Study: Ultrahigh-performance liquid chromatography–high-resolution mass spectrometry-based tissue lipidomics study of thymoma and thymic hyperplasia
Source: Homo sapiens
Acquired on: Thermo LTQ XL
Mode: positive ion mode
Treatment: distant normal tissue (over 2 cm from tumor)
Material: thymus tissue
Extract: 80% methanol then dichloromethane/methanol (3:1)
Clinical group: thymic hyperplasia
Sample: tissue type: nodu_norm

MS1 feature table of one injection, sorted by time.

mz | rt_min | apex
760.272 | 8.99 | 1.5e4
761.042 | 8.99 | 1.5e4
770.555 | 8.99 | 1.4e4
761.767 | 8.99 | 1.4e4
761.854 | 8.99 | 8.6e3
760.485 | 9.00 | 6.4e4
763.609 | 9.00 | 3.6e4
273.493 | 9.00 | 2.7e4
564.532 | 9.00 | 2.4e4
760.818 | 9.00 | 2.2e4
760.792 | 9.00 | 1.6e4
763.027 | 9.00 | 1.5e4
848.554 | 9.00 | 1.3e4
796.584 | 9.00 | 1.3e4
815.575 | 9.00 | 1.2e4
761.064 | 9.00 | 1.1e4
890.653 | 9.00 | 1.1e4
763.279 | 9.00 | 6.4e3
810.550 | 9.02 | 6.5e4
761.541 | 9.02 | 4.8e4
811.649 | 9.02 | 4.6e4
810.530 | 9.02 | 4.3e4
810.492 | 9.02 | 3.5e4
810.706 | 9.02 | 3.2e4
760.361 | 9.02 | 2.0e4
760.860 | 9.02 | 1.9e4
760.351 | 9.02 | 1.9e4
760.907 | 9.02 | 1.8e4
760.925 | 9.02 | 1.5e4
760.263 | 9.02 | 1.3e4
762.257 | 9.02 | 1.1e4
820.616 | 9.02 | 9.9e3
810.934 | 9.02 | 9.7e3
196.382 | 9.02 | 9.7e3
761.163 | 9.02 | 8.6e3
810.511 | 9.03 | 3.2e4
810.480 | 9.03 | 2.6e4
810.728 | 9.03 | 2.4e4
783.568 | 9.03 | 2.2e4
196.251 | 9.03 | 2.0e4
811.662 | 9.03 | 1.9e4
810.465 | 9.03 | 1.8e4
198.765 | 9.03 | 1.7e4
761.074 | 9.03 | 1.1e4
761.103 | 9.03 | 1.0e4
196.799 | 9.03 | 7.5e3
760.437 | 9.05 | 3.1e4
814.572 | 9.05 | 1.8e4
760.972 | 9.05 | 1.3e4
196.370 | 9.05 | 1.1e4
760.860 | 9.05 | 1.0e4
174.578 | 9.05 | 9.6e3
174.466 | 9.05 | 9.2e3
202.777 | 9.05 | 7.9e3
761.134 | 9.05 | 7.1e3
760.744 | 9.06 | 3.2e4
706.572 | 9.06 | 1.7e4
795.064 | 9.06 | 1.6e4
761.427 | 9.06 | 1.5e4
810.343 | 9.06 | 1.4e4
810.360 | 9.06 | 1.4e4
810.857 | 9.06 | 1.2e4
198.772 | 9.06 | 1.2e4
198.775 | 9.06 | 1.0e4
811.426 | 9.06 | 1.0e4
618.000 | 9.06 | 9.7e3
810.879 | 9.06 | 9.4e3
810.265 | 9.06 | 9.2e3
803.941 | 9.06 | 6.1e3
202.652 | 9.08 | 3.2e4
760.701 | 9.08 | 3.1e4
761.496 | 9.08 | 1.8e4
202.903 | 9.08 | 1.6e4
810.315 | 9.08 | 1.4e4
762.520 | 9.08 | 1.3e4
744.600 | 9.08 | 1.2e4
797.084 | 9.08 | 9.3e3
315.307 | 9.08 | 8.6e3
241.407 | 9.08 | 8.6e3
190.742 | 9.08 | 6.7e3
810.654 | 9.09 | 5.1e4
784.638 | 9.09 | 3.3e4
832.577 | 9.09 | 2.8e4
198.767 | 9.09 | 1.9e4
759.626 | 9.09 | 1.6e4
429.166 | 9.09 | 1.4e4
965.620 | 9.09 | 1.0e4
849.557 | 9.09 | 6.4e3
794.568 | 9.11 | 4.3e4
787.642 | 9.11 | 3.0e4
734.544 | 9.11 | 2.4e4
810.480 | 9.11 | 1.9e4
810.421 | 9.11 | 1.8e4
810.332 | 9.11 | 1.3e4
811.567 | 9.12 | 5.0e4
787.578 | 9.12 | 2.9e4
786.525 | 9.12 | 2.3e4
810.400 | 9.12 | 1.7e4
761.704 | 9.12 | 1.4e4
772.609 | 9.12 | 1.3e4
811.703 | 9.12 | 1.3e4
811.731 | 9.12 | 1.2e4
811.721 | 9.12 | 1.2e4
198.770 | 9.12 | 1.0e4
811.439 | 9.12 | 8.3e3
783.635 | 9.14 | 7.4e4
811.661 | 9.14 | 2.1e4
786.698 | 9.14 | 1.2e4
786.723 | 9.14 | 1.1e4
796.618 | 9.15 | 5.9e4
787.555 | 9.15 | 1.5e4
811.744 | 9.15 | 9.5e3
810.097 | 9.15 | 8.4e3
787.496 | 9.15 | 7.8e3
193.359 | 9.15 | 6.7e3
196.803 | 9.15 | 6.0e3
926.565 | 9.17 | 1.5e4
810.410 | 9.17 | 1.2e4
429.158 | 9.17 | 1.1e4
810.388 | 9.17 | 1.1e4
787.687 | 9.17 | 1.1e4
786.470 | 9.17 | 9.0e3
617.986 | 9.17 | 7.6e3
786.451 | 9.18 | 1.0e4
786.642 | 9.20 | 4.2e4
760.678 | 9.20 | 1.3e4
810.702 | 9.20 | 1.1e4
797.621 | 9.21 | 2.6e4
608.522 | 9.21 | 2.0e4
932.617 | 9.21 | 1.9e4
833.581 | 9.21 | 1.4e4
214.089 | 9.23 | 8.1e3
761.698 | 9.23 | 7.6e3
813.542 | 9.23 | 7.4e3
702.540 | 9.24 | 1.0e4
681.481 | 9.24 | 6.4e3
809.650 | 9.26 | 6.4e4
782.604 | 9.26 | 3.6e4
863.631 | 9.26 | 1.5e4
813.633 | 9.26 | 1.4e4
720.552 | 9.26 | 1.3e4
760.485 | 9.26 | 9.5e3
728.557 | 9.26 | 7.4e3
238.094 | 9.26 | 6.0e3
906.602 | 9.27 | 1.1e4
114.065 | 9.27 | 1.0e4
761.504 | 9.27 | 9.5e3
122.125 | 9.27 | 6.1e3
662.569 | 9.29 | 2.8e4
429.403 | 9.29 | 2.0e4
117.138 | 9.29 | 9.7e3
786.434 | 9.29 | 9.0e3
100.111 | 9.29 | 7.5e3
812.665 | 9.29 | 5.9e3
186.043 | 9.30 | 7.4e3
862.627 | 9.32 | 2.4e4
708.510 | 9.34 | 1.6e4
115.122 | 9.35 | 2.1e4
116.106 | 9.35 | 6.1e3
746.568 | 9.38 | 2.4e4
812.653 | 9.38 | 7.0e3
267.982 | 9.38 | 6.1e3
786.413 | 9.41 | 1.5e4
786.282 | 9.41 | 1.4e4
787.448 | 9.41 | 1.0e4
786.138 | 9.41 | 7.2e3
789.556 | 9.41 | 6.1e3
786.499 | 9.43 | 4.0e4
786.203 | 9.43 | 1.2e4
787.919 | 9.43 | 9.8e3
787.244 | 9.43 | 8.9e3
785.933 | 9.43 | 6.0e3
786.321 | 9.45 | 1.8e4
787.885 | 9.45 | 1.5e4
786.296 | 9.45 | 1.5e4
787.871 | 9.45 | 1.3e4
788.726 | 9.45 | 1.2e4
787.041 | 9.45 | 1.1e4
788.745 | 9.45 | 7.0e3
1190.382 | 9.45 | 6.9e3
789.354 | 9.45 | 6.1e3
786.355 | 9.46 | 2.1e4
196.903 | 9.46 | 1.7e4
786.338 | 9.46 | 1.5e4
787.815 | 9.46 | 1.5e4
786.952 | 9.46 | 1.4e4
786.880 | 9.46 | 1.2e4
786.976 | 9.46 | 1.1e4
786.176 | 9.46 | 1.0e4
197.153 | 9.46 | 8.6e3
789.384 | 9.46 | 8.5e3
875.574 | 9.46 | 7.8e3
786.023 | 9.46 | 7.6e3
970.553 | 9.46 | 6.7e3
787.229 | 9.46 | 6.4e3
788.010 | 9.46 | 5.9e3
808.578 | 9.48 | 7.1e4
786.684 | 9.48 | 5.7e4
786.700 | 9.48 | 4.5e4
786.489 | 9.48 | 4.3e4
902.565 | 9.48 | 3.8e4
196.777 | 9.48 | 2.3e4
787.759 | 9.48 | 1.8e4
174.691 | 9.48 | 1.8e4
789.170 | 9.48 | 1.5e4
786.916 | 9.48 | 1.5e4
824.552 | 9.48 | 1.4e4
786.216 | 9.48 | 1.4e4
786.990 | 9.48 | 1.2e4
787.825 | 9.48 | 9.9e3
789.022 | 9.48 | 9.9e3
789.199 | 9.48 | 9.6e3
786.129 | 9.48 | 9.0e3
793.046 | 9.48 | 8.8e3
788.932 | 9.48 | 8.7e3
786.166 | 9.48 | 8.0e3
785.912 | 9.48 | 7.5e3
757.557 | 9.48 | 7.4e3
788.443 | 9.48 | 6.6e3
196.877 | 9.49 | 2.7e4
174.802 | 9.49 | 2.5e4
787.505 | 9.49 | 2.1e4
787.439 | 9.49 | 1.8e4
198.761 | 9.49 | 1.6e4
797.586 | 9.49 | 1.6e4
786.313 | 9.49 | 1.6e4
787.788 | 9.49 | 1.5e4
786.346 | 9.49 | 1.4e4
786.264 | 9.49 | 1.4e4
786.897 | 9.49 | 1.2e4
786.941 | 9.49 | 1.2e4
795.038 | 9.49 | 1.1e4
788.895 | 9.49 | 1.0e4
788.853 | 9.49 | 9.7e3
786.075 | 9.49 | 8.9e3
787.079 | 9.49 | 8.5e3
838.561 | 9.49 | 8.2e3
780.235 | 9.49 | 7.3e3
785.945 | 9.49 | 6.7e3
789.232 | 9.49 | 6.4e3
788.420 | 9.49 | 6.2e3
196.652 | 9.51 | 4.1e4
787.718 | 9.51 | 2.4e4
786.272 | 9.51 | 1.6e4
786.833 | 9.51 | 1.6e4
821.579 | 9.51 | 1.3e4
786.869 | 9.51 | 1.3e4
785.604 | 9.51 | 1.3e4
786.224 | 9.51 | 1.3e4
198.769 | 9.51 | 1.1e4
429.160 | 9.51 | 1.0e4
693.524 | 9.51 | 9.9e3
788.846 | 9.51 | 9.8e3
1190.886 | 9.51 | 9.0e3
785.955 | 9.51 | 8.5e3
965.610 | 9.51 | 8.2e3
787.941 | 9.51 | 8.1e3
788.883 | 9.51 | 7.9e3
617.988 | 9.51 | 7.8e3
789.256 | 9.51 | 7.0e3
916.618 | 9.51 | 6.4e3
785.644 | 9.51 | 6.1e3
787.676 | 9.52 | 5.1e4
787.732 | 9.52 | 2.0e4
874.571 | 9.52 | 1.2e4
788.093 | 9.52 | 9.2e3
734.586 | 9.52 | 8.1e3
786.055 | 9.52 | 8.1e3
787.975 | 9.52 | 8.0e3
786.038 | 9.52 | 7.7e3
789.514 | 9.52 | 7.3e3
812.575 | 9.52 | 7.2e3
787.949 | 9.52 | 6.9e3
168.122 | 9.52 | 6.1e3
787.643 | 9.54 | 7.9e4
786.455 | 9.54 | 3.0e4
786.442 | 9.54 | 2.6e4
903.568 | 9.54 | 1.9e4
786.814 | 9.54 | 1.6e4
787.772 | 9.54 | 1.2e4
788.776 | 9.54 | 9.9e3
786.192 | 9.54 | 9.0e3
787.108 | 9.54 | 8.1e3
789.812 | 9.54 | 6.5e3
786.003 | 9.54 | 6.1e3
750.590 | 9.55 | 3.5e4
786.925 | 9.55 | 2.6e4
692.520 | 9.55 | 2.0e4
786.371 | 9.55 | 2.0e4
786.839 | 9.55 | 1.5e4
786.255 | 9.55 | 1.3e4
786.184 | 9.55 | 1.3e4
787.250 | 9.55 | 1.1e4
787.153 | 9.55 | 1.0e4
787.030 | 9.55 | 9.9e3
787.284 | 9.55 | 9.8e3
786.118 | 9.55 | 9.7e3
787.015 | 9.55 | 9.6e3
786.962 | 9.55 | 9.0e3
787.168 | 9.55 | 8.9e3
788.908 | 9.55 | 8.9e3
786.155 | 9.55 | 8.4e3
787.523 | 9.57 | 3.2e4
788.573 | 9.57 | 2.6e4
786.405 | 9.57 | 2.3e4
273.493 | 9.57 | 1.7e4
786.805 | 9.57 | 1.5e4
786.886 | 9.57 | 1.3e4
788.703 | 9.57 | 1.2e4
786.248 | 9.57 | 1.2e4
198.766 | 9.57 | 1.2e4
787.001 | 9.57 | 1.1e4
789.548 | 9.57 | 8.3e3
786.046 | 9.57 | 8.2e3
791.608 | 9.57 | 6.6e3
786.796 | 9.58 | 2.2e4
756.553 | 9.58 | 1.3e4
788.629 | 9.60 | 3.6e4
787.468 | 9.60 | 1.4e4
429.165 | 9.60 | 1.1e4
617.996 | 9.60 | 7.2e3
241.407 | 9.60 | 6.0e3
787.708 | 9.61 | 2.0e4
788.646 | 9.61 | 1.8e4
787.724 | 9.61 | 1.4e4
721.546 | 9.61 | 9.5e3
787.237 | 9.61 | 6.7e3
769.525 | 9.63 | 1.9e4
718.509 | 9.63 | 7.6e3
196.877 | 9.64 | 2.3e4
627.508 | 9.64 | 1.7e4
788.546 | 9.64 | 1.3e4
172.685 | 9.64 | 6.6e3
768.443 | 9.66 | 1.1e4
126.054 | 9.66 | 6.0e3
768.506 | 9.67 | 3.4e4
825.556 | 9.67 | 6.5e3
768.610 | 9.69 | 2.6e4
772.564 | 9.69 | 1.8e4
794.583 | 9.69 | 1.6e4
769.480 | 9.69 | 1.4e4
768.642 | 9.69 | 1.4e4
768.453 | 9.69 | 1.3e4
768.430 | 9.69 | 1.2e4
768.674 | 9.69 | 1.2e4
751.605 | 9.69 | 1.1e4
577.483 | 9.69 | 9.9e3
769.634 | 9.69 | 8.2e3
194.377 | 9.69 | 7.6e3
768.582 | 9.70 | 7.2e4
768.593 | 9.70 | 5.0e4
540.533 | 9.70 | 2.6e4
564.544 | 9.70 | 1.3e4
856.524 | 9.70 | 1.1e4
888.643 | 9.70 | 8.7e3
661.557 | 9.70 | 8.3e3
192.391 | 9.70 | 7.4e3
653.512 | 9.70 | 5.9e3
728.602 | 9.72 | 6.8e4
680.478 | 9.72 | 1.6e4
811.654 | 9.72 | 1.2e4
752.558 | 9.72 | 1.1e4
577.494 | 9.72 | 6.6e3
786.672 | 9.74 | 4.2e4
745.620 | 9.74 | 3.2e4
824.612 | 9.74 | 2.6e4
196.875 | 9.74 | 2.2e4
658.538 | 9.74 | 1.6e4
192.141 | 9.74 | 1.5e4
627.496 | 9.74 | 1.1e4
791.533 | 9.74 | 1.1e4
198.757 | 9.74 | 1.0e4
769.608 | 9.74 | 1.0e4
578.489 | 9.74 | 5.9e3
820.617 | 9.75 | 4.9e4
758.604 | 9.75 | 2.3e4
660.554 | 9.75 | 1.3e4
786.730 | 9.75 | 1.1e4
885.522 | 9.75 | 9.1e3
170.680 | 9.75 | 8.5e3
429.184 | 9.75 | 8.1e3
768.509 | 9.77 | 2.3e4
750.603 | 9.77 | 1.7e4
768.632 | 9.77 | 1.5e4
787.555 | 9.77 | 1.2e4
628.517 | 9.77 | 6.5e3
170.791 | 9.77 | 6.1e3
769.594 | 9.78 | 2.8e4
146.164 | 9.78 | 1.6e4
787.537 | 9.78 | 1.1e4
100.075 | 9.78 | 8.5e3
681.481 | 9.78 | 7.2e3
628.499 | 9.78 | 7.0e3
821.620 | 9.80 | 2.5e4
685.557 | 9.80 | 5.9e3
786.569 | 9.81 | 4.5e4
769.524 | 9.81 | 2.2e4
884.519 | 9.81 | 1.6e4
820.580 | 9.81 | 7.0e3
590.560 | 9.81 | 6.5e3
